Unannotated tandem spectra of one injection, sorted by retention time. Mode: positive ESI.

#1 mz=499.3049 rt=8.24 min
# strong
181.1192,236.1301,499.3032
# weak
175.0938,179.0780,189.1707,192.1358,195.0986,201.1606,203.1786,204.1804,205.1652,208.1284,216.1910,219.2144,230.2003,243.0993,262.1534,263.1781,276.2010,317.1232,325.2032,327.2337,342.2930,350.2360,401.3322,437.0880,438.3395,438.4795,440.3734,445.3174,455.3582,467.2999,478.3854,496.3329,497.2771

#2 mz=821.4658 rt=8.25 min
# strong
821.4597
# weak
184.0768,189.1702,249.1537,251.1390,251.2416,261.0977,261.2157,263.1292,287.1771,289.1318,299.1337,337.1597,351.2516,367.2452,367.2878,377.1475,379.1485,393.1922,404.0510,410.2803,471.3533,478.1210,549.2952,567.3906,578.4795,581.3202,609.4518,647.4337,649.4181,691.4229,693.9880,818.5512,819.4415,819.4877,819.5617

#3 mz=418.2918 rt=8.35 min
# strong
196.1221,219.2150,290.1778,306.1685,356.1035,418.2884
# weak
304.1556,386.3698,403.2655

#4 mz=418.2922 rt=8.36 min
# strong
306.1661,418.2927
# weak
171.1483,190.1276,223.1010,250.1100,263.0586,283.2626,294.0688,303.1266,362.2333,372.1010

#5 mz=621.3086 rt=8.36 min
# strong
545.2549,565.2532,621.3083
# weak
212.2004,227.9940,236.1360,239.1076,247.0299,247.2109,253.1303,291.1974,293.1675,293.2077,297.1163,305.1512,308.1506,362.3438,369.2003,393.0708,426.3141,430.2443,433.1560,434.1664,435.1658,445.2007,470.3038,519.2402,531.2352,533.2336,546.2512,549.2375,559.2388,561.2665,564.2625,591.2572,605.2772

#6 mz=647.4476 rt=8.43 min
# strong
195.1008,207.0984,221.1151,223.0941,249.1105,250.1181,279.1181,319.2238,320.2238,333.2049,334.2000,335.2176,351.2137,365.1975,403.2082,519.3395,544.3252,645.4585,647.4573
# weak
208.1012,211.0942,222.1206,241.0696,263.1241,279.2362,322.2468,336.2234,349.2023,353.2650,475.3391,489.3188,517.3185,528.4240,628.4931,629.4262,631.4512

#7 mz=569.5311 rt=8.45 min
# strong
313.2005,317.2483,331.2124,569.5311
# weak
217.1251,223.0813,234.1542,239.2365,267.2303,281.1415,282.1385,289.0226,295.2017,296.2849,314.2082,314.3098,323.1928,331.1741,331.3063,332.2205,333.3145,459.3612,471.3283,472.3697,480.3409,509.3503,528.3863,531.3425,533.3895,538.2753,551.5469,552.4468,552.5233,554.5188,567.3558,567.4170

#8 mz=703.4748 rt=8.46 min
# strong
269.1339,270.1443,317.2060,335.2187,391.2508,392.2525,409.2176,433.2520,463.2607,464.2724,503.3004,519.3263,533.3382,563.3454,573.3600,575.3562,576.3528,577.3646,587.3943,615.3839,616.3890,617.3961,685.4661,686.4695,700.4465,701.4592,703.4753
# weak
243.0972,283.1194,300.1450,379.2163,389.2169,644.4026,645.4223,687.4653,689.4838

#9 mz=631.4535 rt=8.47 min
# strong
319.2257,333.2009,335.2140,335.2531,337.2332,460.2583,629.4415,631.4497
# weak
202.0480,225.1078,227.1281,235.1328,243.2429,252.0904,263.1414,279.2363,288.2058,294.1781,301.1740,317.2104,320.2300,321.2341,331.1811,336.2226,349.1944,351.2125,385.3054,423.2500,485.3750,499.2802,503.2767,520.2858,562.3208,572.3871,628.4128,628.5198

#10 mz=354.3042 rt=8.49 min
# strong
182.1518,189.1683,221.2250,280.2627,281.2651,312.2893,313.2926,354.3061
# weak
186.1526,198.0446,220.1269,230.0732,235.0918,275.2605,296.3346,315.0819,323.2797

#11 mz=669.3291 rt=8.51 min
# strong
181.0275,301.1572,313.1204,369.1826,491.3380,557.2102,613.2668,614.2749,669.3387
# weak
227.0527,235.1743,258.2145,262.1430,269.1315,272.1682,275.2032,281.1919,283.1051,283.1276,297.1292,302.1466,359.0248,370.1806,383.1928,383.2256,387.2535,388.1594,393.2424,451.1536,501.1511,558.1961,607.4694,615.2794,625.7701,634.4198,638.3026

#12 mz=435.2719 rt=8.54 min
# strong
201.1638,203.1780,216.1306,239.1387,249.1770,260.1663,279.2279,281.1045,309.2500,323.1444,324.1454,399.3378,432.3453,435.2672
# weak
235.1626,320.1164,327.0923,354.1421,354.1997,359.2473,387.2790,398.3453,401.3731,405.3651

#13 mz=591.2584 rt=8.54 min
# strong
531.2399,532.2427,533.2566,591.2594
# weak
167.1071,191.0021,205.1595,223.1310,223.1722,237.1657,262.1549,267.1834,277.1695,277.2220,291.1886,293.2100,326.1249,331.2926,361.3068,443.2903,447.3144,456.3605,480.2203,487.2532,519.4219,529.4127,531.5917,532.3648,534.2711,548.3937,571.3826,573.4090,575.3834,577.3405,588.4276,589.4185

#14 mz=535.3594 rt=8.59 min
# strong
533.3856,535.3594
# weak
195.0300,195.0616,197.0740,208.0587,217.1279,221.1137,250.0959,258.1514,262.1075,271.1164,282.2759,299.0556,338.2194,341.2953,364.1687,379.2461,395.1956,397.2089,406.2209,416.2993,423.1957,424.2002,430.2840,432.7857,467.3529,471.3498,474.2991,475.3543,475.3906,492.3306,495.3420,497.3684,519.3392,533.3443

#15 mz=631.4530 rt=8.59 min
# strong
319.2237,335.2169,337.2326,629.4324,631.4553
# weak
195.0993,235.1334,249.1061,259.1217,293.2144,317.2072,318.2078,328.2262,333.2060,334.2039,336.2229,344.9678,349.2135,351.2112,353.2284,359.2423,389.2565,396.2926,447.2849,459.3641,460.2648,471.3651,489.3088,499.2806,505.3214,520.2784,529.3564,541.3426,556.3901,611.4349,615.4600

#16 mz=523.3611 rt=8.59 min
# strong
211.0944,267.1193,313.2722,467.2564,523.3601
# weak
187.1444,191.1282,197.0999,199.1313,199.1480,203.0744,209.0789,225.0413,235.1676,236.1329,239.2321,268.1322,297.1443,301.0533,301.2942,312.1624,315.2809,320.2613,337.2764,353.1214,369.0319,370.1382,381.3252,384.3290,448.3893,479.3451,489.3495,503.3634,520.3769,521.3351,521.3751

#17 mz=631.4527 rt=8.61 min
# strong
319.2212,335.2184,337.2341,629.4343,631.4549
# weak
235.1316,257.1459,281.0589,297.1113,311.1471,317.1928,318.2103,326.2458,329.2245,333.2105,336.2259,336.2537,339.2761,347.2970,349.2007,351.2154,362.2751,443.2611,446.1140,447.2979,460.2668,505.3342,518.2870,520.2903,566.1512,572.3907,573.3832,613.4376,621.4250,628.4404,629.5226

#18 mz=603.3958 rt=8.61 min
# strong
196.0954,203.1781,223.1429,274.1411,307.2014,319.1817,323.1868,325.2180,338.1828,339.2215,340.2135,357.2220,361.2036,399.1173,409.2631,431.2536,442.3820,491.2757,491.3487,542.3385,543.3754,544.3923,545.3565,601.3632,601.4294,603.3969
# weak
179.1445,257.1029,271.1846,279.2096,295.2149,320.2115,339.2914,346.0686,357.1453,390.2158

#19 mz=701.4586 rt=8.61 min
# strong
185.0976,205.0796,209.1295,221.1448,228.1079,233.1160,235.1229,252.2143,253.1042,277.2164,279.1249,281.1038,283.1636,288.1555,317.2034,335.2093,345.1583,351.2540,361.2346,391.1812,461.3376,463.2614,487.2658,529.3557,544.3304,575.3623,603.3733,613.3770,614.3737,615.3833,622.4445,631.4194,643.4276,644.4374,699.4427,701.4501

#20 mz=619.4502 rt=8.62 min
# strong
170.1087,174.0623,190.0596,204.1087,206.1130,234.1774,235.2591,243.2175,251.0985,251.1666,283.2412,291.2001,313.1385,317.1739,323.1765,336.1069,351.1749,355.1973,357.2442,367.2755,398.1842,402.2685,417.2597,433.2639,487.2960,488.3756,490.2323,505.3005,517.3710,535.4167,557.3901,563.4005,579.3850,590.2307,616.4532,617.4139

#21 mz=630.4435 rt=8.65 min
# strong
205.1252,216.1728,233.1256,233.1780,261.2127,273.1307,308.1508,313.1947,313.2621,319.2376,320.1497,331.2107,335.2137,339.1934,371.2469,391.2474,408.3092,441.3121,442.3589,446.2708,447.2957,448.3033,451.2621,456.3134,463.3015,487.3346,499.5997,505.3408,535.4204,561.3580,563.3795,601.4082,614.4413,627.4124,628.4341,630.4405

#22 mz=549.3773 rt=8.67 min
# strong
214.1294,222.1227,234.1546,248.1272,249.1317,260.0578,266.1049,267.1146,276.1529,277.1672,280.1117,304.1661,306.1311,309.2802,312.1108,322.1617,323.1690,324.1021,328.1089,335.2467,360.2194,361.2385,378.2231,379.0540,390.2784,434.2551,434.2830,435.2644,436.7934,438.2345,439.2496,490.3683,546.3773,547.3653,547.4324,549.3774

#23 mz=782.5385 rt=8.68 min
# strong
184.0698,185.0466,201.0374,203.0510,207.0613,290.1767,294.2446,295.1100,309.1808,312.1199,313.1271,314.1219,320.2604,321.2581,330.1424,390.2961,391.2933,404.3138,412.3551,498.3103,554.3305,555.3276,566.3644,576.7392,582.3593,583.3662,584.3644,612.3669,613.3791,626.4174,695.4660,747.5202,748.5322,764.5345,780.4960,782.5468

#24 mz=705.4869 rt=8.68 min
# strong
181.1208,188.0595,198.1106,201.1292,230.0372,247.1307,253.1156,283.1113,295.1483,311.1488,335.2294,349.1944,379.2656,391.2487,435.2404,449.5251,462.3632,464.2761,484.3394,491.2982,504.3008,519.3131,563.3530,575.3437,575.3893,576.3191,576.3713,576.3948,577.3676,589.3642,603.3828,643.4513,687.4796,702.4599,703.4611,705.4874

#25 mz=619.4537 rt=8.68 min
# strong
190.0530,216.1954,239.0873,243.0746,251.1675,256.8237,262.2045,274.2535,283.2116,295.1487,309.1794,314.1365,328.3053,337.2275,359.2585,415.3239,427.3242,446.2605,447.3506,451.3007,523.3934,535.3809,557.2448,558.3665,561.2465,590.4113,591.4106,599.4658,601.5000,603.3555,603.4324,605.4873,616.3839,616.4768,617.4291,617.4738

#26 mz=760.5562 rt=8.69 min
# strong
184.0733,245.2261,254.2479,257.2271,258.2271,261.2231,262.2560,272.2575,273.2233,273.2610,274.2515,275.2373,276.2403,278.2432,290.2489,291.2425,292.2622,308.2572,309.2610,336.2883,350.2993,368.3163,392.3165,436.3447,450.3590,504.4785,514.4568,528.4794,529.4773,532.4678,546.4821,547.4937,562.4824,563.4863,575.4913,580.4915

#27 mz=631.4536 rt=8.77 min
# strong
317.2054,335.2200,337.2367,359.2500,503.3302,629.4323,631.4517
# weak
195.1069,205.1231,244.2276,245.1478,270.1223,277.2076,289.2883,295.2268,305.2141,313.2490,319.2315,332.1702,333.2021,336.2353,349.1987,351.2213,352.2227,354.1573,376.3053,404.4100,405.2485,417.2955,472.3346,473.3589,519.2777,572.3901,613.4404,615.4505,628.4189

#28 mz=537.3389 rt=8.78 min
# strong
174.1353,175.0726,183.1177,185.0876,193.0480,195.0643,207.1654,209.1151,213.0749,213.1364,214.0892,217.1236,222.1172,227.1774,236.1245,249.1042,293.0524,305.1705,307.1267,309.1201,315.2308,319.1886,363.2805,365.1939,421.2533,424.1846,425.2115,475.2262,475.3130,477.3151,478.3132,503.3553,534.3568,535.3364,537.3378
# weak
307.1545

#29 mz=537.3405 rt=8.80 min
# strong
177.0518,177.1647,181.1223,193.0510,195.0683,212.0627,213.0733,214.0778,220.1594,226.1458,235.1727,236.1346,237.0711,237.1381,268.9820,269.1398,282.2809,293.1649,304.2700,305.1765,359.2745,365.1913,371.1934,392.2664,423.1934,425.2156,473.3976,474.3837,477.3221,478.3247,491.2928,495.3035,497.3478,535.3221,537.3433
# weak
259.2398

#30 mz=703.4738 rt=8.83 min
# strong
184.0723,276.1985,281.1362,295.1508,315.0936,319.1863,323.1410,325.0785,333.1628,339.1805,365.2083,392.2538,405.2206,428.2507,431.2339,445.3545,459.2684,463.2677,478.2687,486.2920,503.2975,504.3035,519.3668,520.3414,540.4561,575.3578,576.3654,615.3885,616.3931,640.4500,659.2861,669.4623,687.1826,700.4567,701.4822,703.4756

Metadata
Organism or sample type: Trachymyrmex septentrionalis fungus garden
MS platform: maXis
Sample: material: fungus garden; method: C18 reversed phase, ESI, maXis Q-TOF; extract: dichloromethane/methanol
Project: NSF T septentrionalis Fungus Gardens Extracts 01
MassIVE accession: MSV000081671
